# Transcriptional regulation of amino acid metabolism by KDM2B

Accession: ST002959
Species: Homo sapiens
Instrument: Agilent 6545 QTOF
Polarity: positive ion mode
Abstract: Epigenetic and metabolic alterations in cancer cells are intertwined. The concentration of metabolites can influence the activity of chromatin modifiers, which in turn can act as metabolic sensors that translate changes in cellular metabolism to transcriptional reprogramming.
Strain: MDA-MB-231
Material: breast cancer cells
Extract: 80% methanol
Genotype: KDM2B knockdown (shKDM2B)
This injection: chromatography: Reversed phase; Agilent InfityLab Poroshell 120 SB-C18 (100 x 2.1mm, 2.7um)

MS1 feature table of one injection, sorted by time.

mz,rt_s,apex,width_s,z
911.638,314,2.1e5,4,-
231.170,315,7.4e5,5,-
338.204,316,8.9e5,4,3
506.804,316,3.3e5,5,2
86.060,316,3.2e5,99,-
234.079,317,6.9e5,6,-
586.008,317,2.0e5,6,3
247.144,317,1.6e5,5,-
428.747,317,4.6e5,5,2
306.154,317,2.4e5,6,1
439.756,317,2.2e5,6,2
440.007,317,2.0e5,4,-
136.989,319,1.0e6,328,-
127.039,319,5.5e5,168,-
347.191,320,6.0e5,4,1
229.117,320,3.3e5,4,-
177.980,320,2.1e5,75,-
168.008,320,1.9e5,237,-
168.980,320,1.8e5,258,-
504.212,320,1.8e5,4,1
319.234,320,1.7e5,4,-
146.081,320,1.6e5,85,-
152.070,320,1.6e5,16,-
506.228,321,2.1e5,4,1
307.132,321,2.0e5,9,-
279.137,321,1.9e5,4,1
192.069,324,9.2e5,4,1
190.053,324,3.7e5,4,-
120.065,324,2.0e5,28,-
117.102,325,4.8e5,235,-
237.127,325,3.6e5,4,-
166.984,325,4.5e5,310,-
503.734,325,2.8e5,4,2
235.169,325,1.6e5,31,-
340.088,326,2.3e5,5,-
136.062,327,9.7e5,5,-
535.909,327,1.8e5,4,3
324.092,327,9.5e5,5,1
338.108,327,4.2e5,5,-
310.149,327,2.5e5,4,1
323.096,327,2.4e5,5,-
496.594,327,1.7e5,4,-
424.207,328,4.7e5,4,1
152.128,329,5.6e5,4,-
180.159,329,5.3e5,4,-
413.202,329,1.6e5,8,1
277.118,330,8.3e5,4,-
192.065,330,7.3e5,4,1
268.103,331,2.4e5,248,-
270.154,332,1.9e5,6,1
229.154,332,1.7e5,12,-
272.641,333,4.8e5,4,2
544.277,333,2.3e5,4,1
302.207,333,2.2e5,4,1
332.181,334,4.3e5,4,1
234.079,334,4.0e5,7,-
284.206,334,4.0e5,4,1
1094.193,334,3.3e5,4,2
876.156,334,1.8e5,4,-
875.357,334,1.6e5,5,1
239.148,335,1.4e6,4,1
256.175,335,1.4e6,4,1
875.756,335,3.0e5,4,-
875.554,335,2.8e5,4,1
875.959,335,2.3e5,4,-
1093.941,335,1.8e5,4,2
258.662,337,6.2e5,7,2
262.164,337,1.9e5,47,1
204.101,338,3.5e5,4,2
407.196,338,1.9e5,4,1
160.042,338,1.1e6,5,-
178.053,338,4.4e5,4,-
195.079,338,1.8e5,3,-
162.991,340,2.5e5,354,-
390.186,340,2.0e5,4,-
279.137,341,1.2e6,4,1
293.152,341,2.3e5,4,1
486.749,342,5.2e5,5,2
263.142,342,2.7e5,4,-
478.751,343,3.1e5,4,2
353.865,343,4.9e5,5,3
530.296,344,3.1e5,4,2
269.095,345,8.7e5,5,1
534.186,347,1.9e5,4,1
295.164,348,2.9e5,4,1
204.123,348,2.4e5,13,-
232.154,348,2.2e5,33,1
216.123,348,2.1e5,8,-
421.254,350,4.4e5,4,1
120.081,351,4.8e5,4,-
319.139,351,1.6e5,4,-
676.356,352,4.9e5,4,2
451.239,352,2.1e5,4,3
247.074,353,2.4e5,5,-
157.133,353,1.3e6,70,-
129.091,354,5.4e5,6,-
160.133,354,5.2e5,6,-
191.971,354,1.6e5,129,-
524.957,355,2.2e5,4,3
333.154,355,2.0e5,4,-
246.169,355,5.5e5,5,-
218.138,355,2.5e5,81,-
302.507,355,2.2e5,5,3
453.257,355,2.2e5,4,2
120.065,355,1.8e5,104,-
382.161,355,1.6e5,5,1
302.159,356,2.2e5,39,-
125.039,357,2.2e5,330,-
116.071,358,1.3e6,664,-
596.981,359,2.3e5,4,3
238.074,360,2.0e5,4,-
217.096,360,3.0e5,4,-
143.106,361,2.2e5,15,-
250.128,361,1.6e5,56,-
225.123,362,4.8e5,5,-
457.253,362,2.8e5,4,2
265.154,362,2.2e5,4,-
152.070,362,1.8e5,446,-
250.681,362,1.7e5,4,2
105.034,363,1.0e6,4,-
470.616,363,1.8e5,4,3
644.336,365,3.7e5,5,1
264.143,365,2.6e5,67,-
359.264,365,1.9e5,4,-
103.087,366,4.8e5,11,-
292.175,366,2.8e5,121,-
173.028,367,1.2e6,296,-
91.039,367,3.2e5,143,-
205.987,367,1.9e5,285,-
320.123,368,2.5e5,3,1
276.144,368,2.0e5,19,-
167.117,369,3.4e5,4,-
493.274,369,2.1e5,4,2
329.185,369,1.8e5,4,3
104.963,370,2.9e5,102,-
354.174,370,2.2e5,4,1
533.779,370,6.7e5,5,2
424.170,370,5.4e5,4,1
172.006,372,1.0e6,4,-
254.102,373,2.6e5,4,-
545.293,373,2.1e5,4,3
413.140,374,2.2e5,4,1
322.142,375,1.7e5,4,-
236.665,376,5.3e5,4,2
329.149,376,3.9e5,4,1
295.128,378,1.4e6,4,-
221.576,378,3.7e5,4,-
314.180,378,2.0e5,11,1
283.175,378,5.0e5,16,1
358.196,378,4.1e5,5,1
466.518,378,3.6e5,5,-
466.267,378,3.5e5,6,2
245.185,379,3.2e5,4,-
328.232,379,2.2e5,13,-
621.355,379,2.1e5,6,3
257.149,380,1.1e6,5,-
304.174,380,4.3e5,27,1
260.149,380,3.0e5,37,-
230.138,380,2.2e5,20,-
185.081,380,2.0e5,44,-
261.126,382,1.1e6,5,-
263.141,382,1.1e6,4,-
279.136,382,6.4e5,3,-
293.152,382,5.2e5,4,-
520.238,382,4.9e5,4,2
907.486,382,2.3e5,4,1
614.332,382,1.7e5,4,3
202.107,384,2.2e5,6,-
279.190,385,1.5e6,4,1
260.129,385,1.4e6,4,-
259.133,385,3.3e5,4,-
216.123,385,2.0e5,4,-
256.114,385,2.0e5,4,-
349.194,385,1.9e5,4,-
409.208,387,9.9e5,4,1
336.157,387,2.5e5,4,1
786.164,388,2.9e5,9,1
158.096,388,1.8e5,87,-
496.725,390,1.6e5,4,2
295.668,391,6.3e5,4,2
185.973,391,4.0e5,269,-
194.007,391,3.4e5,105,-
364.702,391,3.1e5,6,2
120.979,391,1.6e5,267,-
701.334,391,8.4e5,5,2
304.174,392,4.9e5,11,1
341.116,392,3.0e5,4,1
235.180,393,6.0e5,18,-
661.999,394,5.7e5,4,3
497.001,394,2.3e5,4,-
496.749,394,2.0e5,4,2
502.322,396,4.0e5,4,1
180.101,396,2.1e5,11,-
332.206,398,4.6e5,29,-
304.164,399,9.7e5,3,1
197.080,399,7.8e5,4,-
528.287,399,6.2e5,4,-
528.036,399,4.7e5,4,2
703.714,399,4.4e5,4,3
313.121,399,3.5e5,4,-
149.997,399,2.0e5,350,-
540.277,399,2.0e5,4,2
528.789,399,1.8e5,5,-
632.797,401,1.1e6,4,2
442.592,402,1.4e6,4,3
301.187,402,6.4e5,4,2
332.446,402,2.0e5,5,-
663.386,403,3.5e5,5,2
366.201,403,1.6e5,6,1
287.080,404,8.6e5,20,-
430.265,404,4.1e5,4,1
814.334,404,4.0e5,4,1
332.137,404,4.0e5,6,-
276.144,404,3.4e5,26,-
149.117,404,3.0e5,5,-
190.107,405,4.9e5,5,-
127.979,405,2.2e5,6,-
415.228,405,1.9e5,4,1
169.085,407,4.7e5,134,-
109.065,407,2.1e5,76,-
330.190,407,1.9e5,6,-
1125.011,408,1.7e5,12,-
682.330,409,1.5e6,5,2
516.264,409,1.7e5,7,-
395.726,409,1.7e5,6,-
111.081,410,3.7e5,60,-
153.091,410,2.7e5,72,-
396.242,410,2.3e5,4,3
216.159,410,2.1e5,27,-
593.859,410,1.9e5,4,2
220.117,411,1.1e6,9,1
188.128,411,2.7e5,24,-
529.296,411,1.6e5,4,1
332.206,413,4.4e5,13,-
689.340,413,2.8e5,4,2
660.314,413,2.1e5,4,2
459.896,413,2.1e5,4,3
336.191,413,1.6e5,4,-
1125.411,413,1.6e5,8,-
290.159,414,1.2e6,29,1
327.201,414,6.0e5,8,1
304.174,414,5.2e5,36,1
194.117,414,4.4e5,9,-
194.007,414,3.2e5,198,-
372.259,414,3.2e5,7,1
358.206,414,3.1e5,7,1
319.193,414,2.6e5,26,-
320.206,414,2.5e5,54,-
202.053,414,1.7e5,4,-
457.112,415,5.3e5,5,1
262.164,417,6.7e5,66,1
451.234,417,2.8e5,4,3
219.113,418,1.3e6,4,-
639.933,418,4.9e5,5,-
640.333,418,3.8e5,5,-
243.133,418,3.7e5,4,-
799.411,418,3.5e5,5,2
202.086,418,3.2e5,4,-
800.166,418,3.0e5,4,-
639.732,418,2.9e5,5,1
461.255,418,2.9e5,4,2
533.445,418,2.9e5,4,-
97.065,418,2.6e5,34,-
217.106,418,2.2e5,33,-
280.175,418,1.7e5,6,-
573.816,418,1.6e5,5,2
194.175,419,1.5e6,6,-
166.143,419,8.3e5,6,-
799.663,419,6.8e5,4,1
640.133,419,5.3e5,5,-
131.106,419,3.6e5,5,-
533.612,419,2.3e5,4,-
640.533,419,1.8e5,4,-
276.180,420,3.8e5,40,-
248.148,420,3.5e5,114,1
383.557,421,1.1e6,5,3
574.832,421,4.8e5,4,2
607.056,421,1.8e5,4,-
621.311,421,1.6e5,6,-
621.061,421,1.6e5,5,2
381.204,421,4.9e5,4,2
95.086,421,4.7e5,10,-
178.086,421,1.9e5,37,-
450.760,422,7.2e5,4,2
474.255,423,1.8e5,4,1
232.154,423,3.9e5,19,1
423.252,424,5.0e5,6,2
114.066,424,3.1e5,6,-
180.080,424,2.9e5,22,-
353.680,425,3.6e5,5,2
387.260,426,5.2e5,4,1
192.101,426,4.8e5,25,-
682.288,427,1.8e5,4,3
507.211,428,3.6e5,5,1
523.207,428,1.6e5,4,1
540.981,428,2.9e5,4,3
197.006,428,2.0e5,148,-
149.117,429,1.3e6,4,1
766.854,429,7.5e5,5,2
194.175,429,6.3e5,3,-
166.143,429,4.0e5,4,-
765.847,429,2.2e5,5,2
774.851,429,2.0e5,4,2
131.106,429,1.6e5,4,-
91.039,430,3.2e5,239,-
86.060,430,2.8e5,179,-
549.269,430,2.6e5,5,3
364.188,431,5.9e5,4,1
601.366,431,4.5e5,4,1
721.355,431,3.2e5,4,2
481.240,431,1.6e5,4,3
380.184,431,6.1e5,4,1
483.022,431,1.8e5,4,2
197.603,431,1.7e5,5,-
166.086,432,2.0e5,21,-
483.272,432,1.6e5,5,-
457.265,433,5.4e5,5,1
278.159,433,3.3e5,54,-
643.692,433,1.7e5,6,3
114.066,433,3.1e5,37,-
240.086,433,2.4e5,26,-
547.285,433,1.8e5,4,2
306.191,434,6.9e5,37,-
668.091,434,6.4e5,4,2
668.342,434,6.2e5,4,2
890.454,434,2.6e5,5,3
534.875,434,2.5e5,4,-
109.101,434,2.1e5,12,-
534.675,434,2.1e5,4,-
672.593,434,2.1e5,4,-
138.091,434,2.1e5,43,-
672.341,434,1.9e5,4,2
667.839,434,1.9e5,4,-
675.656,434,1.6e5,4,3
153.054,435,3.6e5,5,-
559.310,435,2.6e5,5,-
559.059,435,2.2e5,5,2
295.110,435,2.1e5,3,1
297.126,435,1.6e5,4,-
565.298,435,1.6e5,4,-
447.649,435,1.6e5,4,-
650.649,436,3.6e5,4,3
257.114,436,3.0e5,4,-
459.254,436,2.4e5,4,1
745.077,436,1.6e5,4,3
183.101,436,2.2e5,174,-
294.190,437,6.4e5,75,-
254.102,437,4.6e5,4,-
465.234,437,2.3e5,4,1
143.106,437,2.0e5,10,-
316.175,437,1.9e5,41,-
561.288,437,1.8e5,6,-
686.103,437,1.7e5,3,2
601.366,438,4.2e5,4,1
243.133,438,5.5e5,5,-
587.234,439,4.3e5,4,1
400.245,439,2.5e5,4,2
341.116,441,1.9e5,4,-
455.736,442,1.6e5,5,2
568.345,444,2.4e5,5,2
314.710,445,5.7e5,5,2
279.169,445,4.0e5,4,-
302.207,445,2.6e5,3,1
402.233,446,3.2e5,5,1
344.715,446,2.5e5,4,2
415.734,446,2.2e5,4,-
371.227,446,7.1e5,4,1
416.284,446,4.3e5,4,1
579.792,446,3.5e5,4,2
432.261,446,2.2e5,4,-
513.013,447,2.8e5,4,-
683.347,447,2.2e5,4,3
512.762,448,2.6e5,4,2
193.143,448,1.9e5,5,-
685.711,448,3.6e5,5,3
201.147,448,2.8e5,4,2
348.201,450,5.4e5,15,1
377.144,450,5.0e5,4,-
583.751,450,2.0e5,4,2
376.233,451,6.7e5,11,-
462.930,451,2.7e5,5,3
256.035,452,1.9e5,4,-
924.677,453,4.4e5,4,-
924.475,453,3.9e5,4,-
719.886,453,3.4e5,4,2
924.876,453,3.3e5,4,-
300.180,453,2.8e5,54,1
770.566,453,2.6e5,4,3
927.675,453,1.9e5,5,-
982.701,453,1.8e5,4,-
819.085,453,1.8e5,4,3
660.628,453,1.6e5,4,-
660.915,453,1.6e5,3,-
1155.593,453,1.6e5,4,-
791.742,454,7.9e5,6,1
594.184,454,6.2e5,5,2
925.079,454,3.3e5,4,-
272.148,454,2.9e5,36,-
594.058,454,2.6e5,6,-
660.772,454,2.6e5,4,-
